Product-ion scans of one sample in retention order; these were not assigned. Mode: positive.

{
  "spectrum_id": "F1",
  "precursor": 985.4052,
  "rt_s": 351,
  "mz": [91.054, 97.063, 106.080, 115.052, 119.082, 129.071, 139.071, 147.113, 149.095, 162.102, 167.086, 169.095, 177.053, 183.114, 191.085, 197.126, 199.124, 202.092, 216.129, 219.118, 237.159, 303.213, 423.248, 461.259, 505.252, 512.323, 565.284, 566.282, 625.297, 671.448, 745.343, 766.648, 865.370, 944.007, 981.490, 982.469],
  "i": [69, 45, 44, 64, 42, 100, 40, 42, 60, 44, 49, 67, 42, 45, 49, 73, 47, 53, 55, 71, 69, 91, 53, 64, 53, 49, 44, 60, 73, 89, 75, 44, 47, 53, 47, 75]
}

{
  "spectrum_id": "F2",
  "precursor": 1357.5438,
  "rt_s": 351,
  "mz": [181.105, 182.102, 193.097, 205.099, 213.135, 221.123, 237.150, 285.172, 296.160, 326.187, 382.311, 403.224, 435.266, 469.119, 675.355, 679.356, 849.133, 937.409, 937.449, 998.442, 1058.461, 1117.475, 1176.504, 1177.472, 1178.503, 1237.520, 1238.519, 1239.538, 1297.542, 1298.553, 1301.535, 1353.594, 1354.611, 1355.545, 1355.594, 1355.664],
  "i": [28, 24, 38, 23, 27, 24, 23, 23, 22, 20, 25, 21, 21, 20, 27, 21, 22, 27, 22, 23, 50, 38, 21, 52, 37, 100, 100, 30, 58, 47, 24, 23, 30, 24, 26, 23]
}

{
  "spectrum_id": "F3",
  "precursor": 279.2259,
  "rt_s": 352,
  "mz": [95.084, 96.090, 107.084, 109.100, 110.105, 121.100, 123.116, 131.084, 133.102, 135.118, 137.133, 138.133, 141.088, 145.100, 147.115, 149.133, 151.147, 159.115, 163.111, 163.149, 167.107, 173.132, 177.124, 181.121, 187.146, 188.149, 191.142, 195.136, 209.151, 219.212, 223.168, 237.182, 243.212, 261.222, 262.227, 263.201],
  "i": [61, 13, 16, 69, 14, 20, 100, 29, 20, 33, 69, 14, 15, 17, 16, 21, 19, 14, 21, 27, 14, 34, 20, 13, 18, 13, 24, 38, 37, 13, 45, 15, 13, 21, 13, 22]
}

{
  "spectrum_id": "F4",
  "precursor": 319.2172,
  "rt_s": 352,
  "mz": [138.979, 149.061, 150.065, 173.115, 218.106, 219.059, 227.193, 276.212, 277.217, 301.170, 301.214, 302.218, 303.226],
  "i": [28, 24, 16, 19, 22, 33, 20, 23, 20, 29, 100, 20, 38]
}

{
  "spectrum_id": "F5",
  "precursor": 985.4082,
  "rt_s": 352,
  "mz": [93.070, 112.078, 117.070, 129.069, 133.108, 147.113, 155.084, 183.120, 184.125, 203.094, 206.104, 235.149, 249.165, 293.143, 295.155, 307.154, 307.210, 363.229, 376.058, 484.320, 499.173, 505.252, 625.303, 653.215, 663.683, 683.742, 685.321, 686.849, 745.405, 749.955, 854.453, 981.476, 982.479, 983.411, 983.492, 985.421],
  "i": [9, 8, 8, 15, 9, 8, 8, 9, 9, 10, 10, 9, 8, 10, 9, 8, 8, 24, 10, 9, 8, 13, 12, 9, 8, 8, 13, 9, 13, 8, 9, 12, 12, 9, 11, 100]
}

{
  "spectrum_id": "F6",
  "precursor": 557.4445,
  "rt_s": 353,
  "mz": [92.052, 105.068, 109.103, 117.070, 119.085, 131.088, 134.107, 143.088, 145.098, 147.113, 175.151, 187.156, 201.160, 204.098, 204.186, 215.179, 223.147, 245.228, 261.105, 267.209, 275.204, 279.228, 291.220, 317.245, 337.161, 339.257, 343.263, 373.320, 409.305, 437.345, 488.391, 521.439, 522.436, 539.445, 540.453, 547.351],
  "i": [16, 22, 16, 33, 28, 28, 18, 14, 36, 19, 19, 19, 24, 13, 23, 22, 17, 14, 20, 17, 25, 23, 12, 23, 15, 12, 17, 12, 18, 16, 13, 54, 44, 100, 51, 12]
}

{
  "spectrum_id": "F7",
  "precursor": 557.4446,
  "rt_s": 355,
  "mz": [106.069, 107.085, 114.106, 119.084, 131.079, 133.084, 133.101, 137.099, 137.129, 146.100, 155.012, 161.061, 161.131, 163.074, 163.147, 189.160, 219.118, 229.136, 235.172, 241.061, 265.221, 305.255, 313.269, 314.288, 353.999, 362.128, 386.102, 402.290, 521.427, 522.430, 537.286, 538.287, 539.440, 540.446, 541.455, 555.419],
  "i": [24, 27, 24, 90, 25, 26, 40, 29, 26, 25, 26, 27, 24, 25, 25, 26, 30, 27, 26, 26, 26, 28, 44, 34, 25, 43, 35, 39, 83, 71, 26, 33, 100, 36, 57, 80]
}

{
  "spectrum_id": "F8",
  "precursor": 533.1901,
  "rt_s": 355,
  "mz": [105.033, 163.075, 164.079, 359.081, 362.127, 363.129, 364.124, 399.110, 503.137, 504.140, 521.146],
  "i": [18, 10, 2, 3, 100, 12, 2, 4, 23, 8, 5]
}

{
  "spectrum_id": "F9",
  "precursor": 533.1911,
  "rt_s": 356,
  "mz": [105.032, 106.034, 160.990, 163.074, 171.075, 179.000, 222.076, 237.076, 241.107, 292.035, 297.301, 341.068, 355.171, 362.125, 363.129, 364.120, 365.128, 370.084, 370.114, 376.938, 399.114, 449.266, 459.203, 460.200, 503.136, 504.136, 504.540, 505.141, 511.526, 513.300, 515.405, 521.147, 530.369, 530.532, 530.994, 531.362],
  "i": [18, 4, 8, 5, 4, 4, 5, 4, 4, 4, 4, 4, 4, 100, 9, 12, 8, 6, 5, 5, 12, 4, 10, 4, 26, 14, 4, 5, 5, 4, 6, 7, 4, 5, 5, 8]
}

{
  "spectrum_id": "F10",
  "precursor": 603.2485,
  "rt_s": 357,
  "mz": [105.034, 143.080, 150.104, 156.101, 157.086, 166.121, 171.174, 197.098, 257.242, 261.107, 262.086, 262.111, 291.186, 321.202, 331.280, 351.180, 361.732, 365.135, 366.138, 367.148, 406.320, 407.688, 411.684, 421.353, 424.343, 427.355, 468.718, 532.306, 551.190, 565.287, 566.280, 585.308, 596.892, 600.482, 601.325, 601.454],
  "i": [8, 8, 8, 10, 8, 9, 11, 8, 10, 100, 7, 12, 7, 8, 7, 9, 9, 45, 19, 8, 8, 8, 9, 9, 10, 9, 8, 9, 8, 8, 9, 8, 8, 8, 12, 11]
}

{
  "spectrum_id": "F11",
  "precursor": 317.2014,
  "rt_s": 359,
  "mz": [105.032, 106.035, 131.973, 149.060, 149.095, 150.062, 155.062, 165.118, 177.090, 222.230, 245.242, 279.232, 299.158, 301.209, 302.218, 305.154, 315.177, 317.206],
  "i": [25, 6, 5, 45, 7, 16, 6, 5, 7, 5, 5, 5, 5, 19, 5, 5, 4, 100]
}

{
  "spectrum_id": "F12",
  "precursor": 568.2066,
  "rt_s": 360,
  "mz": [105.033, 149.059, 150.062, 193.085, 194.088, 341.101, 342.105, 385.125, 551.184],
  "i": [27, 100, 8, 50, 7, 59, 10, 4, 3]
}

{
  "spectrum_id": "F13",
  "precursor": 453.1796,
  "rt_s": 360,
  "mz": [105.034, 105.068, 106.037, 107.034, 111.083, 115.075, 116.079, 121.066, 121.099, 125.096, 133.084, 143.947, 146.095, 161.119, 166.098, 177.088, 178.093, 199.093, 209.119, 253.145, 265.130, 278.211, 282.686, 285.282, 295.077, 295.228, 296.095, 341.237, 352.165, 377.196, 387.245, 388.215, 389.717, 437.332, 446.282, 447.784],
  "i": [100, 27, 22, 23, 31, 50, 37, 38, 23, 20, 37, 20, 20, 20, 33, 100, 23, 21, 22, 25, 23, 25, 25, 34, 39, 57, 22, 22, 26, 43, 22, 25, 27, 30, 30, 20]
}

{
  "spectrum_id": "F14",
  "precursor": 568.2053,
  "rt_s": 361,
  "mz": [105.033, 106.036, 125.094, 127.110, 142.123, 149.058, 150.062, 151.063, 157.084, 163.076, 191.151, 193.086, 194.089, 250.174, 259.072, 275.274, 279.207, 287.139, 295.066, 301.052, 341.099, 342.101, 361.233, 362.117, 385.126, 395.714, 400.255, 435.272, 438.226, 453.350, 517.181, 527.984, 536.995, 543.256, 548.491, 565.419],
  "i": [30, 7, 7, 6, 8, 100, 13, 7, 6, 7, 7, 49, 8, 7, 7, 8, 9, 7, 7, 7, 99, 10, 8, 9, 7, 10, 9, 7, 9, 7, 8, 9, 7, 7, 10, 7]
}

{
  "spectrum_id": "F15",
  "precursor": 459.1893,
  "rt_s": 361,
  "mz": [105.032, 110.974, 115.076, 150.980, 153.021, 155.099, 163.073, 177.096, 178.094, 201.143, 217.191, 238.990, 253.060, 264.011, 270.021, 273.193, 275.096, 287.204, 296.226, 297.994, 298.023, 309.287, 329.084, 337.169, 347.157, 370.206, 373.145, 377.950, 389.246, 403.264, 427.225, 441.328, 457.160, 457.312, 459.196],
  "i": [6, 9, 9, 7, 7, 9, 7, 5, 7, 8, 7, 8, 7, 8, 7, 7, 7, 6, 8, 7, 6, 7, 7, 7, 7, 8, 8, 7, 7, 7, 7, 11, 7, 12, 100]
}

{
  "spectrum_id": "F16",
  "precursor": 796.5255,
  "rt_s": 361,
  "mz": [95.083, 121.060, 135.079, 147.077, 155.062, 163.111, 175.103, 177.114, 205.116, 225.073, 233.185, 241.153, 252.064, 265.198, 277.207, 293.211, 301.215, 317.226, 323.095, 323.183, 345.133, 365.138, 373.234, 377.699, 408.258, 409.218, 523.376, 524.500, 548.370, 646.353, 735.434, 739.440, 761.399, 779.511, 780.535, 781.522],
  "i": [46, 54, 38, 38, 42, 38, 38, 42, 42, 44, 40, 40, 44, 42, 42, 40, 42, 38, 50, 63, 38, 100, 52, 46, 40, 48, 50, 42, 56, 46, 42, 40, 40, 50, 50, 77]
}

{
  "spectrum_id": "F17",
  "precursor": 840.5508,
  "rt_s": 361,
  "mz": [95.048, 113.057, 119.088, 121.066, 126.052, 147.079, 177.116, 197.011, 225.130, 227.127, 233.185, 247.148, 251.175, 275.158, 295.082, 299.199, 338.104, 359.199, 365.132, 407.696, 418.119, 434.261, 451.232, 472.241, 495.090, 500.267, 513.104, 514.103, 531.251, 539.148, 661.667, 671.383, 684.236, 722.711, 757.460, 823.524],
  "i": [41, 41, 44, 39, 57, 43, 48, 56, 44, 43, 63, 41, 41, 56, 65, 46, 39, 39, 100, 52, 41, 44, 44, 41, 65, 41, 39, 43, 43, 50, 46, 54, 48, 43, 41, 46]
}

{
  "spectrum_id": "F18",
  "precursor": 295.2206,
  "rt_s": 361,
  "mz": [91.051, 93.070, 95.086, 99.079, 107.049, 107.085, 113.093, 117.068, 119.082, 121.100, 133.101, 135.116, 136.119, 141.089, 143.085, 145.098, 147.115, 149.133, 151.110, 159.118, 161.132, 163.114, 163.143, 173.130, 175.145, 177.128, 179.141, 180.143, 191.142, 222.157, 235.167, 257.245, 259.206, 277.215, 278.217, 295.222],
  "i": [7, 11, 4, 7, 5, 8, 5, 5, 8, 7, 5, 27, 5, 5, 7, 8, 7, 11, 5, 5, 5, 5, 6, 5, 5, 5, 100, 10, 5, 6, 13, 10, 8, 60, 13, 14]
}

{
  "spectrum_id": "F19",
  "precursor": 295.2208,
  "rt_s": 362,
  "mz": [95.085, 99.077, 105.031, 107.084, 119.084, 121.100, 135.116, 136.117, 143.087, 145.099, 147.115, 149.130, 151.111, 161.130, 164.118, 173.164, 177.089, 177.128, 179.141, 180.145, 189.125, 191.178, 193.158, 199.146, 217.155, 217.193, 221.156, 222.151, 231.176, 235.170, 257.242, 259.205, 260.213, 277.214, 278.219, 295.224],
  "i": [7, 6, 4, 9, 5, 12, 26, 6, 6, 4, 5, 6, 9, 13, 4, 4, 4, 6, 100, 34, 9, 4, 4, 5, 7, 4, 8, 9, 5, 15, 6, 8, 8, 85, 15, 10]
}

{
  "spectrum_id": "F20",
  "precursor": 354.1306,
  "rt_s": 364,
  "mz": [105.034, 106.033, 114.044, 145.063, 163.074, 164.078, 171.044, 177.085, 181.036, 183.035, 186.011, 199.044, 201.073, 228.183, 239.074, 241.107, 263.094, 264.089, 289.086, 291.047, 293.042, 293.121, 295.124, 302.150, 309.056, 311.068, 313.313, 331.302, 335.260],
  "i": [89, 17, 22, 13, 100, 15, 13, 43, 15, 13, 19, 12, 13, 13, 15, 14, 16, 13, 13, 14, 14, 55, 14, 13, 15, 11, 11, 15, 11]
}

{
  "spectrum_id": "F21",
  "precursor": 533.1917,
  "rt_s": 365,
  "mz": [105.033, 163.074, 301.108, 362.127, 363.130, 381.099, 399.110, 400.113, 503.136, 504.140, 521.147],
  "i": [14, 11, 3, 100, 11, 5, 13, 3, 12, 3, 4]
}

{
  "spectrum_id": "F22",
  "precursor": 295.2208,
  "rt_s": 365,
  "mz": [93.069, 99.078, 107.049, 107.085, 109.063, 109.098, 117.068, 119.084, 121.100, 131.086, 135.116, 137.132, 147.115, 149.132, 151.111, 153.129, 161.131, 163.111, 163.147, 167.105, 171.115, 173.131, 175.147, 177.128, 179.142, 185.130, 199.147, 204.146, 221.151, 235.169, 241.194, 242.198, 257.249, 259.206, 277.215, 278.219],
  "i": [7, 13, 6, 7, 6, 5, 5, 5, 6, 5, 12, 5, 14, 8, 17, 6, 21, 11, 7, 9, 11, 8, 6, 5, 28, 9, 11, 5, 9, 6, 8, 6, 7, 21, 100, 20]
}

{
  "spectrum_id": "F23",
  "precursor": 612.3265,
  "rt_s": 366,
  "mz": [101.058, 105.033, 111.044, 123.044, 129.055, 177.090, 178.094, 183.100, 195.097, 201.111, 273.169, 274.172, 317.131, 377.195, 378.199, 395.206, 401.216, 402.217, 473.273, 474.275, 505.240, 523.251, 577.300, 578.304, 595.311, 596.314],
  "i": [4, 23, 17, 5, 4, 100, 13, 3, 2, 9, 44, 4, 15, 42, 11, 5, 46, 11, 15, 7, 4, 3, 16, 6, 21, 7]
}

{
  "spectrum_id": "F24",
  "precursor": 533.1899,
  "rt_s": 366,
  "mz": [105.033, 163.075, 301.108, 319.044, 362.127, 363.129, 381.098, 399.111, 400.112, 503.137, 504.142, 521.149],
  "i": [11, 11, 2, 2, 100, 10, 6, 12, 3, 12, 4, 3]
}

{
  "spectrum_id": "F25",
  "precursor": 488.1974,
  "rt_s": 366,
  "mz": [105.032, 106.037, 163.074, 164.079, 177.090, 185.013, 185.086, 201.110, 226.085, 235.096, 236.089, 239.971, 241.077, 257.069, 258.073, 259.085, 273.166, 275.079, 276.084, 281.104, 282.115, 306.183, 317.132, 318.134, 319.129, 329.132, 338.044, 341.141, 347.131, 379.107, 385.114, 412.434, 439.158, 440.177, 457.172, 458.176],
  "i": [14, 4, 6, 3, 8, 3, 2, 3, 8, 4, 2, 4, 2, 11, 3, 3, 8, 17, 5, 7, 2, 2, 100, 13, 2, 3, 5, 2, 5, 3, 6, 2, 3, 4, 22, 4]
}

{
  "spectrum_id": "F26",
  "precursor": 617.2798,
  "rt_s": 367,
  "mz": [94.064, 98.096, 101.056, 103.057, 105.032, 106.033, 111.044, 120.079, 127.092, 138.088, 152.994, 156.100, 199.062, 230.166, 247.136, 287.038, 315.684, 320.140, 364.137, 378.209, 420.346, 438.354, 439.358, 444.236, 447.221, 448.209, 456.365, 466.732, 469.730, 473.712, 599.425, 600.411, 601.316, 602.317, 614.428, 615.448],
  "i": [10, 9, 10, 9, 15, 8, 8, 9, 9, 13, 9, 15, 9, 9, 9, 9, 10, 9, 9, 11, 10, 100, 24, 9, 9, 9, 24, 9, 9, 9, 10, 22, 10, 10, 11, 13]
}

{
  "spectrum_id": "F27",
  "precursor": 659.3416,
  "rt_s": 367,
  "mz": [105.033, 111.049, 151.114, 155.042, 158.070, 160.988, 163.073, 179.000, 235.094, 239.135, 255.046, 275.040, 295.226, 301.025, 301.114, 312.154, 317.209, 318.212, 335.209, 343.157, 344.159, 350.160, 351.180, 361.185, 362.124, 363.129, 365.134, 365.356, 366.139, 476.312, 485.270, 488.736, 489.761, 503.142, 651.844, 659.343],
  "i": [7, 3, 3, 3, 2, 3, 3, 3, 2, 4, 2, 3, 3, 3, 3, 3, 3, 4, 3, 3, 3, 3, 3, 3, 23, 8, 100, 3, 23, 3, 3, 3, 3, 3, 3, 8]
}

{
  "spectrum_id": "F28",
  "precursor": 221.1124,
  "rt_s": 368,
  "mz": [105.033, 105.064, 106.049, 116.999, 160.994, 161.129, 163.075, 164.079, 165.018, 165.988, 172.111, 173.007, 173.048, 197.009, 209.059, 215.023, 216.028],
  "i": [100, 6, 7, 14, 11, 6, 32, 8, 11, 7, 5, 7, 6, 16, 7, 25, 3]
}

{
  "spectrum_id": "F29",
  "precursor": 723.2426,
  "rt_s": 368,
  "mz": [381.109, 382.112, 383.106, 384.112, 465.221],
  "i": [100, 30, 12, 2, 3]
}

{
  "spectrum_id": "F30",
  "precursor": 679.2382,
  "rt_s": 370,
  "mz": [105.068, 337.104, 337.205, 338.107, 365.135, 366.139, 367.139],
  "i": [2, 45, 3, 10, 100, 32, 7]
}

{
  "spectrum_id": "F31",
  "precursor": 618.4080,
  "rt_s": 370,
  "mz": [94.062, 96.082, 120.084, 121.101, 126.088, 132.091, 138.089, 232.101, 278.178, 287.082, 287.163, 293.153, 317.207, 318.208, 321.179, 321.241, 349.141, 351.182, 365.138, 402.344, 408.337, 420.347, 438.356, 439.362, 456.369, 457.370, 458.375, 586.248, 597.442, 600.411, 601.332, 601.416, 601.427, 612.054, 612.236, 615.344],
  "i": [6, 6, 7, 7, 16, 7, 19, 7, 7, 6, 6, 7, 30, 15, 7, 8, 7, 6, 8, 7, 10, 12, 100, 53, 32, 15, 8, 7, 7, 22, 23, 12, 8, 6, 6, 7]
}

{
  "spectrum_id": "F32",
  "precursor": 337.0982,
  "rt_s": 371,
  "mz": [105.030, 109.101, 142.119, 146.995, 161.131, 163.081, 169.099, 174.110, 179.146, 181.049, 189.158, 203.014, 212.195, 231.208, 239.244, 245.221, 248.118, 251.216, 258.097, 276.073, 277.208, 280.244, 303.230, 313.194, 320.303, 326.722, 332.218, 335.120, 335.182, 335.218, 335.259, 337.102],
  "i": [5, 3, 3, 3, 4, 4, 3, 3, 4, 3, 3, 3, 3, 3, 3, 3, 4, 4, 3, 4, 3, 3, 4, 4, 4, 4, 3, 3, 5, 8, 4, 100]
}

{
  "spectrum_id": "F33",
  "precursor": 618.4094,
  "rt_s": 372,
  "mz": [120.079, 126.093, 129.054, 138.091, 139.097, 156.102, 179.106, 211.072, 235.159, 277.143, 295.223, 317.207, 318.209, 321.239, 323.189, 335.163, 338.166, 391.288, 402.328, 408.339, 420.341, 438.358, 439.359, 440.366, 456.364, 457.370, 458.376, 581.380, 586.333, 599.432, 600.406, 601.312, 601.412, 602.421, 603.311, 615.444],
  "i": [6, 7, 4, 19, 6, 10, 4, 5, 4, 7, 5, 30, 8, 19, 8, 5, 4, 5, 5, 7, 4, 100, 32, 8, 34, 8, 4, 4, 4, 6, 42, 5, 19, 5, 5, 6]
}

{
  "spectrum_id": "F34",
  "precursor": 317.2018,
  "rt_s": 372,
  "mz": [105.031, 105.069, 119.084, 121.100, 125.132, 127.049, 129.054, 135.118, 137.094, 139.110, 140.111, 143.104, 149.059, 150.063, 161.130, 163.142, 164.085, 165.126, 167.153, 175.150, 177.081, 185.140, 189.167, 193.157, 203.182, 207.170, 238.103, 239.104, 245.224, 263.236, 264.235, 279.230, 291.121, 303.701, 311.694, 315.192],
  "i": [15, 11, 17, 22, 10, 10, 10, 10, 19, 11, 13, 12, 100, 19, 11, 9, 12, 9, 12, 10, 11, 10, 9, 9, 9, 14, 12, 11, 29, 27, 10, 10, 10, 10, 11, 10]
}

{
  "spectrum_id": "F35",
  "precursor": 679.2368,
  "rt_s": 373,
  "mz": [135.076, 181.105, 184.125, 225.106, 230.124, 240.144, 243.096, 311.266, 313.089, 335.178, 337.102, 337.202, 338.106, 349.145, 350.744, 365.134, 365.219, 366.138, 367.137, 379.146, 383.143, 495.250, 677.408],
  "i": [2, 2, 2, 2, 3, 2, 2, 2, 2, 4, 46, 5, 9, 2, 2, 100, 2, 26, 7, 4, 3, 4, 2]
}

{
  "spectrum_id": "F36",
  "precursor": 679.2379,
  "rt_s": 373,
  "mz": [319.196, 337.103, 338.105, 339.106, 365.134, 366.138, 367.142, 677.364],
  "i": [3, 42, 6, 3, 100, 23, 5, 3]
}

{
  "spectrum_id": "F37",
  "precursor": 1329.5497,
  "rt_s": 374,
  "mz": [185.132, 195.127, 197.137, 207.120, 221.123, 257.160, 281.147, 282.268, 296.058, 299.158, 317.187, 318.207, 331.269, 433.209, 468.296, 528.312, 541.080, 563.294, 605.339, 640.401, 647.352, 707.375, 895.482, 909.404, 969.455, 1029.464, 1069.531, 1149.510, 1150.517, 1209.528, 1210.531, 1211.531, 1269.551, 1270.547, 1271.540, 1325.613],
  "i": [26, 28, 27, 28, 25, 23, 25, 26, 24, 23, 26, 23, 25, 28, 67, 24, 26, 25, 37, 24, 42, 29, 25, 25, 54, 24, 28, 90, 37, 55, 79, 26, 100, 84, 62, 37]
}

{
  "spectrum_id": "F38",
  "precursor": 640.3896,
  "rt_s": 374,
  "mz": [105.034, 159.080, 161.129, 177.097, 189.095, 191.178, 193.121, 210.069, 211.077, 223.120, 239.184, 243.158, 263.104, 276.132, 277.214, 279.170, 287.179, 289.106, 299.038, 327.229, 337.099, 345.204, 358.147, 364.087, 365.136, 366.132, 406.159, 406.212, 425.331, 443.362, 445.362, 451.338, 453.147, 579.270, 586.369, 630.953],
  "i": [4, 4, 3, 3, 3, 4, 3, 3, 6, 3, 3, 3, 4, 3, 4, 3, 3, 3, 3, 3, 6, 3, 3, 4, 100, 11, 3, 3, 3, 4, 3, 3, 3, 3, 4, 3]
}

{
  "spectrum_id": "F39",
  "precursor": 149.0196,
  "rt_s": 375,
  "mz": [91.052, 104.050, 105.032, 105.052, 107.084, 116.066, 121.029, 123.965, 149.023],
  "i": [4, 5, 26, 5, 4, 5, 19, 5, 100]
}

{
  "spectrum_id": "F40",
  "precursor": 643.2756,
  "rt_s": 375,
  "mz": [365.134, 366.138, 367.141, 628.410, 640.403, 641.408],
  "i": [100, 23, 7, 3, 17, 7]
}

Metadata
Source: Homo sapiens
MS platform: maXis
Material: skin swab
Data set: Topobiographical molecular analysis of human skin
